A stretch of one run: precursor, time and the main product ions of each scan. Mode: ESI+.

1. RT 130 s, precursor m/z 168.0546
>15%: [168.0550]
<15%: [79.0558,84.9593,105.0728,125.0258,125.9891,126.0260,126.0424,126.9489,138.9964,139.0515,146.0449,147.0341,148.0541]

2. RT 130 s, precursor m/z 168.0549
>15%: [139.0536,168.0548]
<15%: [95.0217,119.9720,123.0811,124.0944,125.0904,126.0428,133.0345,135.0468,138.0786,144.9600,147.0383,148.0569]

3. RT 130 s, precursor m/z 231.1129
>15%: [154.0668,158.0953,168.0798,214.0876,231.1147]
<15%: [117.0584,130.0659,135.1184,159.0983,162.0602,170.0858,175.0709,186.8481,188.8336]

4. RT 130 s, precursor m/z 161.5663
>15%: [135.0508,139.0510,148.0574]
<15%: [91.0223,100.0296,113.0341,116.9916,119.0017,122.0422,126.0431,133.0124,136.9933,140.9556,143.0061]

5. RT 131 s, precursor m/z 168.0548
>15%: [126.0449,168.0552]
<15%: [79.0168,84.9590,100.0262,100.9916,133.0270,139.0518,143.9958,145.0529,146.0366,147.0401,148.0559,162.0071]

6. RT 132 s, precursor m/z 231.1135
>15%: [143.0735,158.0980,168.0806,214.0882,231.1144]
<15%: [130.0636,146.0630,154.0663,156.0806,157.0877,159.0998,169.0878,188.0699,215.0923]

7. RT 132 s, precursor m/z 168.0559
>15%: [135.0505,148.0567,168.0574]
<15%: [98.0951,100.0292,113.0352,121.0780,125.0837,126.0574,139.0573,146.0431,150.9889,163.0338]

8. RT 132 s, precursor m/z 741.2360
>15%: [741.2351]
<15%: [242.0213,270.0854,312.0481,334.0766,363.1458,370.0883,398.0847,423.0775,511.7889,541.1600,569.1420,698.6539,739.2414]

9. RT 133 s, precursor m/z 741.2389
>15%: [183.0235,741.2374]
<15%: [265.0459,266.0405,282.0763,287.0075,370.0827,397.0721,398.1011,524.1402,543.9984,669.6276,681.2424,739.2370]

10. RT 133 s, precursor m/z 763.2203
>15%: [763.2208]
<15%: [137.0427,223.1136,418.0117,425.0726,501.0986,516.7499,530.9763,583.1862,635.1602,642.6780,694.5681,695.0903,744.2833]

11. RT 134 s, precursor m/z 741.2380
>15%: [569.1469,741.2394]
<15%: [159.9637,239.0790,311.0457,341.6712,371.4175,421.7176,465.0302,644.0116,645.0050,649.9321,670.3293,727.0999]

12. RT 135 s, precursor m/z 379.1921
>15%: [361.1429,377.1345,379.1918]
<15%: [115.9593,152.0106,175.1207,189.0526,227.1961,238.1217,246.1664,294.1396,305.0659,363.0826,371.2150]

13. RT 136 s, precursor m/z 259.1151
>15%: [259.1149]
<15%: [114.1275,120.0837,144.0797,146.0624,156.0759,188.0942,200.1271,206.1198,243.1229,243.9918]

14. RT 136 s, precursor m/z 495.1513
>15%: [495.1458]
<15%: [99.0420,217.0864,258.0994,274.9160,282.1131,349.1521,375.2064,412.0989,416.2187,444.0040,457.2562,477.2081,493.2039]

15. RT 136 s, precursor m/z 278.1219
>15%: [120.0804,231.1095,259.1074,260.1099,261.1183]
<15%: [84.0418,105.0508,121.0913,150.1295,186.0968,205.0107,213.9256,218.9712,258.9050]

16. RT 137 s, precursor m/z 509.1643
>15%: [509.1632]
<15%: [82.0665,116.0718,226.0866,235.0308,306.1344,316.1432,318.1285,327.2003,335.2132,446.2663,451.8385,459.1713,489.2084]

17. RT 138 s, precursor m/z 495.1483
>15%: [495.1489]
<15%: [142.9393,176.0740,196.0745,202.0616,261.9518,262.9944,286.1658,328.2041,333.6913,337.9482,390.1584,477.1662,479.1504]

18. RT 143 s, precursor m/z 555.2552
>15%: [126.9836,138.0539,205.0531,227.1303,230.1385,266.1038,276.1087,322.1291,373.2279,393.2011,435.2697,473.6927,514.4918,553.1801]

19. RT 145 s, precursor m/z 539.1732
>15%: [539.1724]
<15%: [139.0728,195.0653,213.1259,249.1006,255.9202,261.0858,271.0771,291.0999,419.2201,420.2250,437.2519,506.4869,537.2042]

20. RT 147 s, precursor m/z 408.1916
>15%: [408.1964]
<15%: [177.0976,213.1256,243.0965,248.0742,251.1234,257.0761,338.7093,360.1704,363.1677,364.1706,367.1374,373.2021,406.1811]

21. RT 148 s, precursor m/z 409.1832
>15%: [407.1902,409.1826]
<15%: [123.1205,140.1211,174.0961,181.0486,212.0728,235.1246,265.1241,275.1098,323.0471,331.1680,341.1890,363.1564]

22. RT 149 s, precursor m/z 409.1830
>15%: [407.1888,409.1841]
<15%: [349.1839,350.1872]

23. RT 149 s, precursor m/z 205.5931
>15%: [139.0539,148.0595,161.0657,163.0282,174.0738,183.0778]
<15%: [113.0345,126.0445,137.0123,145.0168,157.9961,181.0387,189.0404,194.0175]

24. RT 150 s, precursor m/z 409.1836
>15%: [407.1890]
<15%: [349.1834,350.1876,409.1855]

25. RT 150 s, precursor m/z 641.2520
>15%: [133.0867,371.2279,372.2323]
<15%: [89.0592,134.0889,156.0104,177.1110,221.1354,265.1584,271.0306,272.0320,327.2022,373.2338,467.4154]

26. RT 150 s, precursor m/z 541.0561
>15%: [156.0110,271.0323,272.0339]
<15%: [92.0493,116.0281,121.0703,157.0140,158.0083,186.0464,273.0248,357.2169,415.1941,538.2776,539.2408]

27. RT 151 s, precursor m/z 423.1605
>15%: [363.1656,421.1664,423.1584]
<15%: [126.0592,207.0568,242.0867,251.0786,277.0997,287.1633,293.0709,346.2789,351.1725,356.9808,363.1053]

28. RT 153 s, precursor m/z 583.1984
>15%: [583.2029]
<15%: [127.0394,133.0809,166.1191,168.9931,289.1602,365.1650,419.2220,429.1638,442.1837,463.2554,483.2678,504.9372,543.2789]

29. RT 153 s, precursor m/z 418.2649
>15%: [103.0373,133.0857,147.0639,173.0939,191.0915,267.1411,339.1953,353.1811,363.1591,375.0658,399.1310,399.1877,400.1976,416.2145]

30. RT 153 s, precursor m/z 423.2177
>15%: [421.1664,423.2173]
<15%: [163.9757,211.1338,251.0800,267.0731,282.1811,363.1546,368.2196,379.1776,392.1291,420.2555,420.8308,420.9329]

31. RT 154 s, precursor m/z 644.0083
>15%: [133.0020,425.1407,481.2562,637.9653,641.0015,641.2429,642.2477,644.0120]
<15%: [168.9518,262.0755,328.0291,576.1805,596.5623,642.2933]

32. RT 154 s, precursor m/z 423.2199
>15%: [421.1687,423.2188]
<15%: [209.1139,219.0260,227.1003,309.1740,310.1719,331.1517,361.0980,363.1731,368.3009,370.0654,379.2010,382.9741]

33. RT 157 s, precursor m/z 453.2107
>15%: [451.2155]
<15%: [393.2090,394.2114,453.2122]

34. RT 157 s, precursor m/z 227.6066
>15%: [89.0589,145.0163,148.0604,161.0645,163.0284,174.0710,181.0384,183.0752,205.0908,207.0539]
<15%: [196.0863,204.9647,218.1050,225.0661]

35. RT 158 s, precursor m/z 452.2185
>15%: [393.2100,452.2188]
<15%: [394.2124]

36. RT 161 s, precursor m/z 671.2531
>15%: [569.3121,671.2545]
<15%: [83.0483,125.0703,155.0841,214.0672,267.1666,331.1225,373.2067,527.1114,551.3178,570.3062,574.2971,669.2223]

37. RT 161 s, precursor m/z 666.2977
>15%: [569.3163,570.3204]
<15%: [127.0894,190.1239,375.1052,423.0967,503.3232,525.3057,542.6907,559.6242,571.3021,589.4983,622.0400,663.2644]

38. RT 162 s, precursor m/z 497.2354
>15%: [495.2404,497.2350]
<15%: [180.1102,195.1245,227.0041,233.1544,265.1680,304.9864,336.9656,451.2231,454.1715,494.2826,495.1264,495.3912]

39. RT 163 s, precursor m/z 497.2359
>15%: [495.2421,497.2351]
<15%: [149.1332,189.0150,203.0282,239.1491,268.1032,276.0848,329.6851,363.1710,411.2679,437.2363,463.5177,495.1441]

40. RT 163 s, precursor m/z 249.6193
>15%: [139.0526,161.0635,183.0812,205.0922,207.0552,227.1046,233.0681]
<15%: [89.0583,148.0564,163.0273,174.0748,181.0390,189.0415,218.0929]

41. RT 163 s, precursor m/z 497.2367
>15%: [495.2419]
<15%: [437.2369,438.2379,497.2385]

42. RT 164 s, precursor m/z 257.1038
>15%: [89.0611,126.0442,127.9145,139.0504,147.0381,161.0620,182.0616,183.0814,205.0171,225.1015,226.0923,235.0971,251.0827,257.1026]

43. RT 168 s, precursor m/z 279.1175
>15%: [138.0341,147.0406,160.0461,182.0597,204.0746,205.0149,279.1168]
<15%: [130.9633,146.0408,176.9834,177.0816,226.0871,235.0887,249.0414]

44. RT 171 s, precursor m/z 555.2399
>15%: [495.2385,553.2471,555.2404]
<15%: [205.1776,219.0846,301.0825,388.9804,389.1757,437.2390,450.9908,496.2450,552.0763,552.1780,552.2876]

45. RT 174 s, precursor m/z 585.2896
>15%: [583.2954,585.2891]
<15%: [125.8897,238.1237,342.1003,342.2688,363.1579,396.1374,481.2672,525.2898,526.2944,539.2721,582.8245,583.1943]

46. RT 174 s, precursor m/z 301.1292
>15%: [89.0591,138.0317,147.0392,160.0431,179.0024,182.0599,193.1370,196.0872,204.0726,205.0164,205.0752,249.0452,293.0673,301.1276]

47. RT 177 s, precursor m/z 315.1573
>15%: [315.1565]
<15%: [89.0603,133.0843,163.0298,166.0918,181.0399,189.0435,207.0529,218.1017,240.1120,251.0826,259.0831,277.0983,293.1465]

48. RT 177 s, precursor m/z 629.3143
>15%: [629.3151]
<15%: [143.0082,315.1592,315.6637,333.1147,336.0561,343.1041,392.1097,406.1979,579.2452,583.2839,584.3038,590.1793,627.3195]

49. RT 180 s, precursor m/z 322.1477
>15%: [168.0541,302.1748,322.1439]
<15%: [118.0439,133.0829,136.0776,147.0429,183.0755,204.0724,205.0163,205.0900,249.1140,260.1128,320.1856]

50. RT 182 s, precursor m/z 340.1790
>15%: [340.1786]
<15%: [89.0589,133.0854,144.0781,166.0883,178.1178,180.0130,329.6905,337.6721,338.1711,338.6708]

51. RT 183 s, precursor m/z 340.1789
>15%: [340.1787]
<15%: [89.0589,133.0874,144.0745,166.0925,177.1163,178.1157,199.0952,210.1198,308.9981,337.6697,338.1749,338.6780]

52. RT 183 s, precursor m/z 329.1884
>15%: [89.0590,133.0860,144.0783,166.0925,177.1123,188.1046,329.1850]
<15%: [90.0620,122.0661,134.0878,210.1224,217.1123,265.1684,283.1723]

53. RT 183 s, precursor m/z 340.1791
>15%: [340.1789]
<15%: [89.0610,133.0845,164.0507,177.1120,185.0816,188.1043,242.9409,251.0847,268.1621,289.9712,316.1737,329.6895,338.1749]

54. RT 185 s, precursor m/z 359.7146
>15%: [89.0593,133.0865,144.0777,166.0907,177.1126,188.1026,210.1153,221.1373,232.1329,251.0823,277.0978,337.1721,351.2020,351.7028]

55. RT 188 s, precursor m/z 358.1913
>15%: [89.0592,103.0381,133.0885,144.0772,147.0689,173.0807,177.1129,188.1037,210.1156,221.1433,232.1253,254.1503,340.2131,358.1899]

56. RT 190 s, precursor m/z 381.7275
>15%: [89.0595,133.0853,144.0775,166.0908,177.1116,188.1035,210.1168,221.1380,232.1300,373.2161,373.7144]
<15%: [175.0973,276.1551,283.1727]

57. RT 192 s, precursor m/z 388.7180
>15%: [87.0425,103.0354,133.0839,134.0977,147.0360,173.0806,188.1052,195.7733,217.1072,221.1371,239.1187,261.1330,291.1230,380.2032]

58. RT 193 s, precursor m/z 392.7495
>15%: [89.0591,133.0857,155.1003,166.0898,177.1120,188.1031,221.1391]
<15%: [90.0625,102.0686,111.0725,144.0772,199.1241,384.2392,391.1946]

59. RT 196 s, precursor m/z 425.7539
>15%: [89.0595,133.0865,144.0774,166.0907,177.1129,188.1042,210.1165,221.1368,232.1293,254.1441,276.1556,406.2481,417.2402,417.7436]

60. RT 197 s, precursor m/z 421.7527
>15%: [89.0599,103.0380,133.0871,166.0884,173.0873,177.1114,199.1291,235.1213,406.2459,413.2455]
<15%: [131.0712,362.2184,384.2358,420.2055]

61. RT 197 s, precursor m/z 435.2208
>15%: [89.0592,435.2227]
<15%: [133.0869,173.0762,188.1060,210.1115,233.0628,233.0934,239.1564,273.0035,424.2276,432.7177,433.2087,433.6877]

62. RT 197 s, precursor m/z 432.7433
>15%: [89.0613,102.0699,103.0382,131.0693,133.0867,144.0781,147.1022,166.0902,177.1097,195.0911,210.1140,232.1318,254.1491,424.7303]

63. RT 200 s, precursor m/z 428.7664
>15%: [89.0591,133.0847,155.0993,177.1124,221.1405]
<15%: [80.0543,87.0447,90.0644,124.0812,134.0928,168.1048,199.1292,243.1496,265.1626]

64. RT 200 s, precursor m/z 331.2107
>15%: [331.2088]
<15%: [126.0947,139.1100,155.0483,171.0591,256.9686,275.1147,287.1187,310.1091,311.6823,326.9149,329.1123,329.1534,329.1923]

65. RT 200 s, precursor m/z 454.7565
>15%: [87.0424,89.0596,103.0370,107.0685,133.0876,166.0938,177.1066,188.1057,221.1409,232.1271,239.1156,428.2360,446.7455,453.1711]

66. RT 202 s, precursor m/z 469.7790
>15%: [89.0589,131.0726,133.0846,166.0912,177.1131,188.1028,210.1160,217.1030,232.1276,254.1391,458.7877,461.2685,461.7667,462.2708]

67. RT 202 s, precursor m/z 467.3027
>15%: [89.0592,107.0688,133.0867,144.0791,166.0855,173.0774,177.1117,210.1153,232.1338,254.1466,458.7867,461.2653,465.2560]
<15%: [265.1605]

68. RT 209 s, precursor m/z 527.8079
>15%: [89.0595,133.0853,144.0773,177.1113,188.1032,210.1175,221.1384,254.1434]
<15%: [87.0432,131.0717,166.0908,199.1253,232.1292,243.1561]

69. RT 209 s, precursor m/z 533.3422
>15%: [89.0588,133.0857,166.0900,177.1128,188.1032,210.1176,221.1375,232.1298,254.1411,524.8320,525.3278,527.3033,527.8046,531.2906]

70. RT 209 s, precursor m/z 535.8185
>15%: [89.0591,133.0864,144.0777,166.0909,177.1139,188.1043,210.1169,221.1404,254.1440,265.1660,298.1684,527.3035,527.8051,535.8161]

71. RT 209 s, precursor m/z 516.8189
>15%: [89.0589,102.0686,124.0807,133.0856,155.0993,164.1047,177.1128,199.1276,221.1405,243.1550]
<15%: [146.0935,168.1109,188.1044,265.1659]

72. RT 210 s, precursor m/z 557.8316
>15%: [89.0591,133.0867,166.0920,177.1125,188.1060,210.1168,232.1310,254.1457,546.8492,547.3458,549.3176,549.8234,550.3327,557.8315]

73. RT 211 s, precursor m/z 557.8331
>15%: [89.0592,133.0866,177.1120,188.1016,210.1167,221.1391,232.1320,254.1433,546.8478,547.3462,549.3203,549.8226,555.8591,557.8312]

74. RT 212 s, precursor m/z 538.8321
>15%: [87.0437,89.0590,124.0814,133.0869,155.0990,177.1119,199.1270,221.1399,265.1623]
<15%: [80.0526,134.0896,146.0937,178.1128,378.7003]

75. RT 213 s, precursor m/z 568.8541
>15%: [89.0598,133.0851,166.0915,177.1127,188.1048,210.1178,221.1406,232.1317,567.3056]
<15%: [87.0451,144.0758,243.1526,254.1456,265.1667]

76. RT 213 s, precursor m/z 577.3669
>15%: [89.0605,90.0637,133.0854,166.0923,177.1125,188.1020,232.1247,254.1415,568.8542,569.3496,571.3325,571.8391,575.3134,577.3698]

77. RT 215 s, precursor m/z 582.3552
>15%: [89.0590,124.0805,133.0862,155.0995,177.1122,199.1268,221.1391,243.1546]
<15%: [80.0548,87.0428,146.0935,175.0968,178.1174,265.1615]

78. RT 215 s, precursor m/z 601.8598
>15%: [89.0588,133.0854,144.0772,177.1116,221.1399,232.1281,590.8683,591.3646,593.3436,593.8492,599.3774,599.8801,601.8605]
<15%: [188.1055]

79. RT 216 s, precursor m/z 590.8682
>15%: [89.0599,133.0853,177.1137,210.1193,221.1380,232.1306,589.3184]
<15%: [102.0668,124.0791,188.1050,199.1296,243.1568,276.1557,590.8757]

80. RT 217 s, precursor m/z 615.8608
>15%: [89.0592,133.0848,166.0897,177.1131,199.1310,221.1372,232.1307,243.1508,254.1441,276.1582,612.8818]
<15%: [80.0564,188.1028,210.1161]

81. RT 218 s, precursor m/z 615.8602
>15%: [89.0590,131.0723,133.0853,177.1134,188.1025,199.1248,221.1371,232.1306,276.1581]
<15%: [134.0887,146.0945,155.0990,210.1170,615.8632]

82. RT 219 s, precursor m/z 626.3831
>15%: [89.0590,133.0858,177.1124,221.1406,623.0320,624.0312]
<15%: [87.0433,155.0992,199.1256,243.1512,245.9370,265.1659,541.0115,623.8715]

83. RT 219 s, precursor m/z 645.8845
>15%: [89.0591,133.0852,177.1135,210.1207,221.1413,634.8952,635.3979,637.3707,637.8736,643.4079,643.9092,645.8888]
<15%: [188.1021,635.8980]

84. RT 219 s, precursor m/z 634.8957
>15%: [89.0588,102.0677,133.0866,144.0803,175.0936,177.1109,210.1177,221.1382,243.1570,254.1419,287.1795,327.2126,633.3269,634.8893]

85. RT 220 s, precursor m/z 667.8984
>15%: [89.0590,133.0853,177.1108,656.9075,659.3819,659.8881,665.4194,665.9172,667.8970]
<15%: [117.0887,131.0682,221.1341,657.4071,657.9062]

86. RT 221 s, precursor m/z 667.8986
>15%: [89.0591,133.0853,177.1115,199.1240,210.1171,221.1398,254.1469,656.9144,659.3864,665.4194,665.9302,667.8978]
<15%: [131.0735,155.0997]

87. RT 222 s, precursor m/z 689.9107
>15%: [89.0592,133.0854,177.1107,678.9203,681.3995,681.8991,687.4338,687.9427,689.9150]
<15%: [155.1042,221.1367,679.4290,680.4190,682.4059]

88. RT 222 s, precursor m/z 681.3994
>15%: [89.0598,133.0851,177.1117,221.1412,677.8742,678.3621,678.9159,681.3918]
<15%: [87.0415,144.0785,210.1176,232.1319,254.1491,265.1647]

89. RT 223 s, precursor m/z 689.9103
>15%: [89.0585,133.0845,177.1099,221.1359,678.9318,679.4178,681.3936,681.9080,682.4153,687.4337,687.9235,689.9110]
<15%: [87.0423,166.0898]

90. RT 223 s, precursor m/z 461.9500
>15%: [80.0532,89.0589,102.0671,124.0812,133.0860,146.0957,155.0984,164.1079,177.1118]
<15%: [87.0423,134.0892,168.1096,188.1053,221.1348]

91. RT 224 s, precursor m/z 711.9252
>15%: [89.0606,133.0861,144.0783,166.0921,177.1095,700.9320,701.4254,703.9094,704.4042,709.4506,709.9579,711.9256]
<15%: [254.1423,703.4196]

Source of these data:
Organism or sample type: Homo sapiens
Instrument: maXis impact HD
This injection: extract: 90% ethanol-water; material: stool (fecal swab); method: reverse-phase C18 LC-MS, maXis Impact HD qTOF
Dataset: American Gut Phase 1 - Metabolomics
Keywords: human, stool, fecal, metabolome
